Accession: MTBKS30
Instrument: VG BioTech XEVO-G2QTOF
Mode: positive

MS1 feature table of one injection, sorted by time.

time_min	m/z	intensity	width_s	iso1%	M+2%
6.14	521.194	4.1e2	5	-	-
6.14	603.202	2.5e2	4	-	-
6.14	646.258	2.0e2	1	-	-
6.15	169.120	1.4e2	5	-	-
6.15	648.216	1.4e2	6	-	-
6.15	639.200	1.4e2	6	-	-
6.15	139.111	1.3e2	3	-	-
6.15	1082.468	2.5e2	2	-	-
6.15	610.167	2.2e2	4	-	-
6.15	415.318	1.7e2	3	-	-
6.16	515.236	2.5e2	3	-	-
6.16	169.976	1.9e2	3	-	-
6.16	498.224	1.6e2	6	-	-
6.16	574.254	1.6e2	4	-	-
6.16	626.244	4.3e2	4	-	-
6.16	557.214	2.9e2	2	-	-
6.16	628.251	2.2e2	2	-	-
6.16	135.115	1.6e2	3	-	-
6.17	497.206	4.0e2	2	-	-
6.17	405.271	2.2e2	1	-	-
6.17	540.207	1.8e2	1	-	-
6.17	287.234	1.1e2	3	-	-
6.17	515.225	3.1e2	4	-	-
6.17	147.079	1.2e2	2	-	-
6.18	634.318	4.5e2	6	-	-
6.18	483.206	2.9e2	3	-	-
6.18	469.246	1.8e2	2	-	-
6.18	687.277	1.6e2	2	-	-
6.18	604.199	1.6e2	4	-	-
6.18	193.087	1.2e2	2	-	-
6.18	634.296	5.6e2	3	-	-
6.18	441.300	4.9e2	3	-	-
6.18	423.290	4.5e2	4	-	-
6.18	226.182	3.9e2	2	-	-
6.18	467.236	3.5e2	2	-	-
6.18	585.179	3.2e2	3	-	-
6.18	532.256	3.0e2	4	-	-
6.18	449.113	2.1e2	7	-	-
6.18	355.102	2.0e2	7	-	-
6.18	525.245	2.0e2	3	-	-
6.18	128.949	1.7e2	12	-	-
6.18	673.258	1.6e2	2	-	-
6.18	102.012	1.3e2	5	-	-
6.18	90.506	1.3e2	8	-	-
6.18	460.307	1.3e2	2	-	-
6.18	91.503	1.2e2	6	-	-
6.19	467.247	4.8e2	3	-	-
6.19	453.259	3.3e2	9	-	-
6.19	498.214	1.5e2	2	-	-
6.19	483.195	1.3e2	4	-	-
6.20	468.243	2.0e2	2	-	-
6.20	498.234	1.8e2	4	-	-
6.20	687.263	3.9e2	3	-	-
6.20	493.181	2.8e2	4	-	-
6.20	453.275	2.8e2	3	-	-
6.20	542.202	2.3e2	3	-	-
6.20	186.958	2.0e2	3	-	-
6.20	549.265	1.8e2	2	-	-
6.20	1082.448	1.5e2	4	-	-
6.20	553.180	1.5e2	3	-	-
6.20	184.983	1.2e2	2	-	-
6.20	660.206	1.2e2	3	-	-
6.20	191.142	1.2e2	1	-	-
6.21	207.137	1.6e2	3	-	-
6.21	523.208	1.6e2	4	-	-
6.21	499.198	1.4e2	3	-	-
6.21	560.286	1.3e2	3	-	-
6.21	624.192	3.7e2	11	-	-
6.21	481.190	3.0e2	4	-	-
6.21	467.229	2.3e2	1	-	-
6.21	559.204	1.7e2	3	-	-
6.21	301.216	1.5e2	2	-	-
6.22	163.039	3.6e2	3	-	-
6.22	690.245	3.6e2	2	-	-
6.22	542.228	2.6e2	4	-	-
6.22	620.336	2.1e2	2	-	-
6.22	540.216	1.1e2	6	-	-
6.22	527.197	3.0e2	2	-	-
6.22	512.193	2.9e2	4	-	-
6.22	465.228	2.0e2	5	-	-
6.22	528.197	1.9e2	2	-	-
6.22	171.146	1.8e2	2	-	-
6.22	671.358	1.4e2	2	-	-
6.23	634.318	3.7e2	2	-	-
6.23	650.322	3.3e2	4	-	-
6.23	559.217	2.8e2	5	-	-
6.23	1082.749	2.0e2	6	-	-
6.23	543.223	2.0e2	6	-	-
6.23	226.180	1.7e2	2	-	-
6.23	671.325	1.5e2	3	-	-
6.23	231.047	1.1e2	6	-	-
6.23	625.179	1.1e2	7	-	-
6.24	512.212	2.2e2	6	-	-
6.24	640.172	1.8e2	5	-	-
6.24	693.255	1.5e2	4	-	-
6.24	386.090	4.4e2	3	56	-
6.24	690.225	4.2e2	3	-	-
6.24	719.292	3.7e2	4	-	-
6.24	677.258	2.6e2	4	-	-
6.24	635.308	2.5e2	13	-	-
6.24	164.039	2.3e2	4	-	-
6.24	1082.729	1.3e2	6	-	-
6.24	691.205	1.2e2	3	-	-
6.25	406.601	3.1e2	4	-	-
6.25	387.087	2.9e2	4	-	-
6.25	385.086	2.9e2	3	-	-
6.25	698.182	2.0e2	4	-	-
6.25	127.039	1.6e2	10	-	-
6.25	483.223	1.6e2	7	-	-
6.25	164.036	1.4e2	5	-	-
6.25	385.601	1.3e2	4	-	-
6.28	369.117	3.8e2	4	-	-
6.28	1082.462	3.1e2	3	-	-
6.28	692.259	3.0e2	4	-	-
6.28	657.253	2.6e2	5	-	-
6.28	169.087	2.0e2	6	-	-
6.29	646.270	2.8e2	4	-	-
6.29	698.200	2.2e2	4	-	-
6.29	617.290	1.7e2	4	-	-
6.29	90.505	1.4e2	6	-	-
6.29	186.955	1.3e2	7	-	-
6.30	603.192	3.0e2	5	-	-
6.30	169.122	1.4e2	8	-	-
6.30	623.206	3.8e2	5	-	-
6.30	689.359	1.7e2	9	-	-
6.30	1082.905	1.5e2	6	-	-
6.30	630.275	1.5e2	3	-	-
6.31	483.189	1.3e2	3	-	-
6.32	655.278	2.1e2	3	-	-
6.32	616.302	1.8e2	4	-	-
6.32	485.250	1.7e2	4	-	-
6.32	618.314	1.7e2	5	-	-
6.32	197.153	1.2e2	7	-	-
6.33	537.208	4.0e2	4	-	-
6.33	634.299	3.7e2	5	-	-
6.33	616.287	3.4e2	3	-	-
6.33	277.211	2.1e2	3	-	-
6.33	171.137	1.8e2	8	-	-
6.33	143.039	1.9e2	8	-	-
6.33	169.972	1.6e2	3	-	-
6.34	295.231	3.3e2	3	-	-
6.34	157.995	2.0e2	3	-	-
6.34	128.949	1.7e2	5	-	-
6.34	109.100	1.4e2	3	-	-
6.35	453.267	2.9e2	10	-	-
6.35	411.369	1.3e2	3	-	-
6.35	467.244	1.3e2	3	-	-
6.35	249.246	1.2e2	2	-	-
6.35	660.416	1.2e2	4	-	-
6.36	453.259	3.0e2	2	-	-
6.36	413.307	1.8e2	3	-	-
6.36	139.987	1.5e2	4	-	-
6.36	295.220	2.8e2	5	-	-
6.36	617.291	1.9e2	2	-	-
6.36	441.293	1.8e2	2	-	-
6.36	547.200	1.4e2	3	-	-
6.36	137.096	1.1e2	8	-	-
6.37	224.167	1.5e2	2	-	-
6.37	573.243	1.4e2	1	-	-
6.37	211.132	1.2e2	3	-	-
6.37	296.230	1.1e2	2	-	-
6.37	648.211	1.8e2	2	-	-
6.37	616.313	1.6e2	3	-	-
6.37	112.518	1.6e2	8	-	-
6.38	158.961	5.0e2	18	-	-
6.38	516.270	1.9e2	3	-	-
6.38	513.200	1.7e2	3	-	-
6.38	135.117	1.5e2	3	-	-
6.38	546.229	1.2e2	1	-	-
6.38	1082.754	2.5e2	3	-	-
6.38	155.105	2.4e2	4	-	-
6.38	517.268	1.5e2	6	-	-
6.38	123.116	1.4e2	4	-	-
6.38	653.249	1.2e2	4	-	-
6.39	652.256	4.0e2	3	61	-
6.39	510.180	3.9e2	1	-	-
6.39	295.230	2.9e2	1	-	-
6.39	251.143	2.4e2	1	-	-
6.39	1082.599	2.4e2	1	-	-
6.39	133.100	1.7e2	12	-	-
6.39	231.045	1.5e2	3	-	-
6.39	149.135	1.4e2	5	-	-
6.39	223.987	1.2e2	7	-	-
6.39	947.523	1.1e2	4	-	-
6.39	544.290	4.8e2	4	-	-
6.39	675.243	1.9e2	2	-	-
6.39	169.121	1.4e2	8	-	-
6.39	1082.441	1.3e2	3	-	-
6.40	634.308	3.1e2	2	-	-
6.40	449.107	2.5e2	19	-	-
6.40	538.200	2.2e2	4	-	-
6.40	648.227	1.6e2	2	-	-
6.40	309.207	1.6e2	2	-	-
6.40	127.039	1.4e2	5	-	-
6.40	531.204	1.3e2	4	-	-
6.40	499.229	5.7e2	3	-	-
6.40	483.204	2.8e2	6	-	-
6.40	184.985	2.7e2	4	-	-
6.40	538.186	2.1e2	2	-	-
6.40	130.969	1.8e2	5	-	-
6.40	459.309	1.2e2	5	-	-
6.41	616.293	3.6e2	5	-	-
6.41	545.292	3.3e2	4	-	-
6.41	603.185	2.1e2	7	51	-
6.41	91.502	1.4e2	4	-	-
6.41	90.508	1.4e2	4	-	-
6.41	453.258	1.1e2	5	-	-
6.43	689.325	4.5e2	4	-	-
6.43	153.126	3.0e2	14	-	-
6.43	516.235	2.7e2	4	-	-
6.43	110.020	2.5e2	11	-	-
6.43	463.203	1.8e2	5	-	-
6.43	657.274	1.6e2	6	-	-
6.45	276.623	5.7e2	4	-	-
6.45	690.313	3.7e2	4	-	-
6.45	595.274	2.7e2	6	-	-
6.45	462.195	2.2e2	3	-	-
6.45	199.027	1.2e2	7	-	-
6.45	553.181	1.1e2	5	-	-
6.46	689.300	4.0e2	3	-	-
6.46	307.168	3.0e2	5	-	-
6.46	717.346	1.7e2	4	-	-
6.46	591.222	1.4e2	3	-	-
6.47	691.381	3.8e2	4	-	-
6.47	536.231	3.2e2	4	-	-
6.47	527.187	2.2e2	6	-	-
6.47	153.091	1.2e2	4	-	-
6.48	709.384	5.9e2	3	43	-
6.48	509.188	3.4e2	3	-	-
6.48	536.247	2.5e2	2	-	-
6.48	449.117	2.3e2	6	-	-
6.48	171.147	1.5e2	6	-	-
6.48	511.211	1.2e2	2	-	-
6.48	313.134	1.2e2	2	-	-
6.48	530.188	2.0e2	4	-	-
6.48	153.125	1.7e2	5	-	-
6.49	443.308	2.7e2	1	-	-
6.49	163.041	2.3e2	6	-	-
6.49	197.151	1.7e2	4	-	-
6.49	710.362	1.6e2	3	-	-
6.49	590.225	1.6e2	3	-	-
6.49	692.362	1.3e2	2	-	-
6.49	425.294	1.3e2	3	-	-
6.50	443.320	2.6e2	3	-	-
6.50	530.202	1.9e2	3	-	-
6.50	465.222	1.3e2	8	-	-
6.50	537.252	1.3e2	2	-	-
6.50	618.309	3.9e2	3	57	-
6.50	509.179	2.8e2	2	-	-
6.50	203.182	1.6e2	3	-	-
6.50	559.222	1.6e2	3	-	-
6.50	224.167	1.5e2	2	-	-
6.50	588.330	1.3e2	3	-	-
6.50	709.418	1.3e2	2	-	-
6.51	527.193	2.2e2	2	-	-
6.51	1082.737	1.5e2	3	-	-
6.51	449.098	1.2e2	3	-	-
6.51	277.213	2.6e2	2	-	-
6.51	603.194	2.5e2	2	-	-
6.51	449.105	2.1e2	3	-	-
6.51	90.504	1.7e2	10	-	-
6.51	529.216	1.7e2	4	-	-
6.52	251.138	3.9e2	7	-	-
6.52	163.037	3.1e2	5	-	-
6.52	465.230	2.4e2	2	-	-
6.52	102.012	1.5e2	11	-	-
6.52	147.117	1.5e2	3	-	-
6.52	565.189	1.4e2	2	-	-
6.53	449.113	2.3e2	3	-	-
6.53	314.135	2.1e2	3	-	-
6.53	184.984	2.8e2	2	-	-
6.53	148.061	1.4e2	2	-	-
6.53	467.245	1.3e2	1	-	-
6.53	94.044	1.1e2	3	-	-
6.53	431.321	1.1e2	1	-	-
6.53	674.216	2.7e2	1	-	-
6.53	449.332	2.3e2	1	-	-
6.53	589.208	2.2e2	1	-	-
6.53	278.222	1.8e2	1	-	-
6.53	169.978	1.4e2	1	-	-
6.53	581.216	1.3e2	2	-	-
6.54	565.208	5.7e2	3	-	-
6.54	618.319	5.6e2	1	-	-
6.54	188.959	2.1e2	2	-	-
6.54	143.039	2.1e2	3	-	-
6.54	565.235	1.7e2	1	-	-
6.54	558.242	1.4e2	2	-	-
6.54	563.234	1.4e2	2	-	-
6.54	558.266	1.1e2	2	-	-
6.54	251.142	2.3e2	1	-	-
6.54	224.171	1.5e2	2	-	-
6.54	199.172	1.4e2	2	-	-
6.54	171.149	1.3e2	2	-	-
6.54	121.103	1.2e2	2	-	-
6.55	449.321	2.9e2	2	-	-
6.55	648.212	2.2e2	4	-	-
6.55	526.263	2.1e2	2	-	-
6.55	656.269	1.9e2	2	-	-
6.55	620.327	5.3e2	5	-	-
6.55	127.038	1.4e2	3	-	-
6.55	407.292	1.4e2	2	-	-
6.55	649.225	1.3e2	2	-	-
6.55	130.047	1.5e2	2	-	-
6.55	185.152	1.5e2	1	-	-
6.55	110.019	3.1e2	5	-	-
6.55	623.186	2.3e2	1	-	-
6.55	936.374	2.1e2	2	-	-
6.55	130.964	2.1e2	2	-	-
6.56	621.329	2.8e2	1	-	-
6.56	143.041	2.2e2	12	-	-
6.56	139.990	1.6e2	5	-	-
6.56	130.007	4.3e2	7	-	-
6.56	625.248	2.6e2	1	-	-
6.56	295.229	2.0e2	1	-	-
6.56	621.316	1.9e2	3	-	-
6.56	128.950	1.8e2	2	-	-
6.56	111.519	1.8e2	1	-	-
6.56	135.115	1.7e2	2	-	-
6.56	130.011	2.7e2	3	-	-
6.56	623.209	2.0e2	3	-	-
6.56	147.931	1.8e2	3	-	-
6.56	90.509	1.5e2	3	-	-
6.56	511.188	1.5e2	2	-	-
6.57	449.104	2.5e2	3	-	-
6.57	609.162	1.9e2	3	-	-
6.57	566.215	1.9e2	3	-	-
6.57	182.986	1.3e2	3	-	-
6.57	102.013	1.8e2	5	-	-
6.57	169.978	1.6e2	6	-	-
6.57	355.102	1.6e2	4	-	-
6.57	936.393	1.5e2	2	-	-
6.58	525.187	2.5e2	4	-	-
6.58	625.252	2.3e2	3	-	-
6.58	707.363	2.0e2	3	-	-
6.58	130.050	1.9e2	11	-	-
6.58	167.142	1.7e2	10	-	-
6.58	431.312	1.3e2	5	-	-
6.58	199.168	1.3e2	5	-	-
6.60	163.039	3.6e2	5	-	-
6.60	157.120	2.1e2	4	-	-
6.60	171.143	1.9e2	8	-	-
6.60	609.181	1.4e2	6	-	-
6.60	936.359	1.2e2	6	-	-
6.61	251.136	3.4e2	10	-	-
6.61	316.606	3.1e2	4	-	-
6.61	529.237	2.9e2	4	-	-
6.61	308.114	2.3e2	4	-	-
6.61	265.151	1.7e2	7	-	-
6.61	142.121	1.6e2	8	-	-
6.61	203.179	1.5e2	11	-	-
6.61	542.250	1.4e2	4	-	-
6.61	619.317	1.2e2	4	-	-
6.63	1053.361	4.4e2	4	-	-
6.63	316.108	4.4e2	5	-	-
6.63	530.189	4.2e2	6	-	-
6.63	431.195	3.0e2	5	-	-
6.63	431.179	2.2e2	4	-	-
6.63	594.197	1.7e2	4	-	-
6.63	569.231	1.6e2	4	-	-
6.65	565.153	5.9e2	6	-	-
6.65	544.212	4.1e2	6	-	-
6.65	1038.413	3.5e2	5	-	-
6.65	334.087	3.1e2	6	-	-
6.65	610.179	1.6e2	8	-	-
6.65	139.112	1.5e2	9	-	-
6.65	523.196	1.2e2	8	-	-
6.66	535.237	6.0e2	4	-	-
6.66	295.226	2.7e2	8	-	-
6.67	421.238	2.7e2	6	-	-
6.67	421.250	2.1e2	4	-	-
6.68	253.158	1.5e2	5	-	-
6.69	224.163	2.7e2	8	-	-
6.69	190.956	1.6e2	8	-	-
6.69	149.931	1.5e2	4	-	-
6.69	691.243	1.3e2	9	-	-
6.70	181.120	2.5e2	3	-	-
6.70	192.140	2.3e2	4	-	-
6.70	147.930	1.7e2	5	-	-
6.70	102.012	1.6e2	7	-	-
6.73	648.212	2.1e2	6	-	-
6.73	516.260	2.1e2	5	-	-
6.73	163.041	1.8e2	4	-	-
6.73	113.015	1.2e2	6	-	-
6.74	186.980	2.2e2	4	-	-
6.74	127.036	1.6e2	5	-	-
6.74	623.208	1.4e2	5	-	-
6.74	169.977	1.2e2	4	-	-
6.75	505.203	2.2e2	3	-	-
6.75	112.519	1.8e2	4	-	-
6.75	449.118	1.3e2	6	-	-
6.76	503.210	4.2e2	2	-	-
6.76	557.256	3.0e2	6	-	-
6.76	513.205	2.2e2	2	-	-
6.76	171.140	1.6e2	3	-	-
6.76	580.173	1.5e2	3	-	-
6.76	186.957	1.4e2	8	-	-
6.76	693.263	1.3e2	5	-	-
6.76	523.213	4.4e2	4	-	-
6.76	578.189	2.9e2	2	-	-
6.76	581.196	1.5e2	3	-	-
